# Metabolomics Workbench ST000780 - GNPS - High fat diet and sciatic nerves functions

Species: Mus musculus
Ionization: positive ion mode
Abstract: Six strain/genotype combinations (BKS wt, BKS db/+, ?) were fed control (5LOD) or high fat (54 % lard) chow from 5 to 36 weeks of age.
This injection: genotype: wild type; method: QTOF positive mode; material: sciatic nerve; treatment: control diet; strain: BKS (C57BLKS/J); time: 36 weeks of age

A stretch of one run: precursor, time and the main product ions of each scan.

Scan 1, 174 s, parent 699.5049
699.5036:100 682.4852:2 638.2696:2 625.4933:3 625.4657:34 607.4613:22 607.4255:2 604.5509:2 551.4440:12 387.2441:25 369.2399:41 369.2146:2 369.1509:5 351.2202:3 313.2009:12 310.2758:1 295.2268:1 295.1952:29 59.0629:1

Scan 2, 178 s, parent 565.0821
565.0801:5 505.2758:30 504.2924:3 504.2722:6 466.3249:18 448.3152:3 444.2224:14 443.2169:8 371.0518:100 353.0399:3 329.0061:12 310.9974:5 294.3109:3 268.9551:4 195.0366:24 161.9590:3 116.9698:5

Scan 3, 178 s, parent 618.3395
618.3379:100 600.4559:4 600.4241:7 600.3943:22 531.2750:68 488.3816:7 477.3965:29 424.4097:6 411.1767:7 397.2035:11 390.2744:15 339.2924:17 334.1386:5 309.0977:4 307.1224:6 292.3010:6 280.1256:12 229.1434:17 195.1324:4 119.0870:18 109.1053:7 88.0766:18

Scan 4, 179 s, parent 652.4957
652.4951:100 635.4736:17 635.4473:8 635.3939:2 592.2875:4 539.2426:3 530.2725:4 458.3419:2 309.2786:70 195.0331:3 133.0859:2 100.1140:3 89.0536:3

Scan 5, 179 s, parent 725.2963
725.2979:55 621.0183:6 603.2195:8 532.3219:10 489.3046:10 427.0120:7 395.2588:7 195.0350:100 116.9680:14

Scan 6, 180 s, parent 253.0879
253.0902:10 195.0367:100 152.9890:2 134.9789:5 116.9684:70 114.9539:2 88.9380:3 59.0635:43

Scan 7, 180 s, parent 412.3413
412.3394:71 395.3492:2 395.2852:11 395.2735:14 395.2229:2 353.2682:4 352.0431:30 311.0089:9 293.0067:40 292.0239:7 232.9802:31 218.0234:6 218.0155:6 217.0151:18 151.0248:5 149.0203:8 100.1132:100 83.0872:12 59.0649:7

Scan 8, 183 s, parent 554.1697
554.1739:20 537.1456:10 519.1394:4 467.3355:3 445.1176:3 420.1821:2 371.0998:100 355.0687:74 341.0165:4 297.0818:6 281.0501:25 266.9984:21 223.0634:27 207.0309:11 73.0487:2

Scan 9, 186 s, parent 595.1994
595.2073:100 535.2790:15 535.2569:11 535.1992:8 535.1877:11 533.2686:22 533.1768:20 510.2908:69 506.0744:9 474.9744:19 471.1962:11 457.3434:10 449.2380:14 414.9482:23 401.1942:79 387.2077:7 379.2791:7 321.2121:8 289.0672:8 238.9945:20 195.0366:17 59.0635:41

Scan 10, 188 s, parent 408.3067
408.3066:76 406.2918:23 391.2858:3 362.3019:22 266.1732:36 250.1766:100 249.1686:4 248.1609:5 236.1624:3 222.1817:6 221.1752:63 220.1668:5 206.1521:9 195.1238:4 192.1349:4 178.1194:7 164.1048:6 150.0886:5 149.0215:3 136.0738:4 94.0270:5 81.0196:13

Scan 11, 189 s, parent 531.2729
531.2723:100 411.1801:6 409.0094:1 397.1980:10 307.1168:5 279.1252:1 263.1283:9 261.1112:1 243.0963:1 237.1611:1 235.1416:1 199.1145:1 135.0829:2 133.0648:7 129.0536:1 119.0860:49

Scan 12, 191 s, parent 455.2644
455.2685:56 397.3274:5 395.3117:2 395.2487:24 339.2212:8 321.2094:100 261.1087:4 195.0336:3 85.0302:2

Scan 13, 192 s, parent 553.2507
553.2520:100 535.3671:1 493.2005:4 466.3513:1 466.3235:1 433.2474:1 433.0175:1 419.1856:4 415.9635:1 371.0541:1 294.3114:1 209.0809:1 196.0385:1 195.0379:5 185.0774:3 184.0739:15 124.9961:1

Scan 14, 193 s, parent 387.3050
387.2999:100 341.3211:5 329.2262:24 327.2136:61 327.0762:41 310.2682:37 266.9506:17 245.2062:12 206.9328:8 195.0355:26 195.0292:7 193.1299:7 193.0113:11 149.0758:16 146.8749:6 132.0912:24 116.9654:6 114.9457:6 114.0373:9 101.1183:16 98.1054:11 59.0634:6

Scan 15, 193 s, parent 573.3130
573.3094:61 556.3175:4 532.2264:26 532.2017:2 513.2487:3 513.1823:2 379.2820:15 379.2565:3 336.1799:3 307.1188:5 217.0171:100 195.0357:61 161.1321:15 133.0978:5 119.0873:4 116.9712:8

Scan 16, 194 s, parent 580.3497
580.3520:43 562.4234:2 562.3498:2 545.4089:4 522.3459:4 520.2928:4 520.2683:4 520.2523:6 501.9482:4 481.3425:4 471.3747:4 439.3860:4 437.1775:3 408.3427:15 395.3593:16 395.3394:15 321.3156:9 195.0359:100 184.0676:5 152.9852:3 116.9674:11 106.0499:2

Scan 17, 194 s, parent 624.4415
624.4402:100 607.4156:17 564.3831:4 564.2915:5 564.2320:7 564.1871:5 525.3833:4 504.2939:4 504.2697:8 482.2021:2 443.2403:6 431.4274:2 431.3837:96 430.3780:3 221.0860:5 184.0730:2 165.0902:45 141.0202:6

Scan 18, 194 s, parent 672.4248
672.4194:100 655.4982:13 637.1692:9 612.4849:10 589.0968:26 577.0777:10 577.0617:13 573.3173:31 573.2559:10 573.2303:7 559.0577:52 547.0224:37 519.0015:12 518.9915:10 475.0226:9 459.2685:8 439.2470:11 381.2289:11 328.3201:7 305.1840:6 195.0331:15 161.1341:12

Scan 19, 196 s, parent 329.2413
329.2440:100 312.2993:1 312.2451:1 311.3166:12 268.2643:2 176.9864:1 98.9853:1 62.0623:5

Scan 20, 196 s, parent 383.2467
383.2494:22 341.2364:12 324.2259:4 323.2247:100

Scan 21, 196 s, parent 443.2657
443.2639:34 401.2546:3 383.2458:29 341.2334:11 327.2137:3 324.2255:2 323.2253:100 309.2092:34

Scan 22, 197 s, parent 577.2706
577.2690:9 518.2619:5 517.2490:100 293.0033:10 250.9886:2 232.9820:18

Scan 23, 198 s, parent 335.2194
335.2155:100 318.2843:12 116.9665:3 95.0893:1 82.0714:1

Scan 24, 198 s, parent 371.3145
354.3447:6 354.3327:4 353.0466:8 353.0366:9 330.2535:4 330.2442:11 329.0236:11 329.0059:21 310.9962:31 310.3073:6 268.9350:10 268.2639:29 195.0360:100 159.0168:9 159.0029:3 153.0036:10 134.9830:11 129.0570:2 118.9836:3 116.9683:72 59.0628:27

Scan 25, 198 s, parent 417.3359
400.3544:21 399.3274:100 300.1581:6 296.9883:83 236.9746:21 223.1369:39 147.1137:4

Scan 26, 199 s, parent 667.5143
667.5160:100 665.3864:1 625.4955:1 607.4935:26 383.2510:6 341.2369:5 327.2195:3 323.2245:30 309.2085:21 195.0333:1

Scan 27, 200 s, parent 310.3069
310.3072:100 293.2155:6 293.1746:21 293.1629:3 275.1104:3 237.1062:1 229.1528:1 228.2323:44 211.0267:3 195.0358:6 132.9646:1 116.9656:5 107.0880:3 99.0465:2 83.0913:2 69.0705:2

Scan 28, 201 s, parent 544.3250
544.3285:15 526.3694:60 482.2288:4 414.3205:100 413.3153:35 350.3115:5 350.2930:3 337.2896:20 336.2898:7 295.2749:3 294.2713:2 265.2493:3 243.1136:3 217.0185:21 195.0380:2 150.0765:4 149.0742:9 132.0686:2 131.0599:3

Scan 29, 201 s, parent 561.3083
561.3156:29 481.2190:4 462.2881:4 420.3558:4 414.3269:10 367.2930:5 367.2768:9 305.2434:2 217.0181:100

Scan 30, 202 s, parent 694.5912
694.5853:27 677.4023:11 643.4675:14 634.5094:3 600.3969:6 590.2626:3 579.5358:68 579.5047:12 574.3854:6 465.3367:3 464.3379:4 367.2979:5 367.2831:6 367.2653:3 350.3006:100 350.2296:5 349.2386:7 309.1362:6
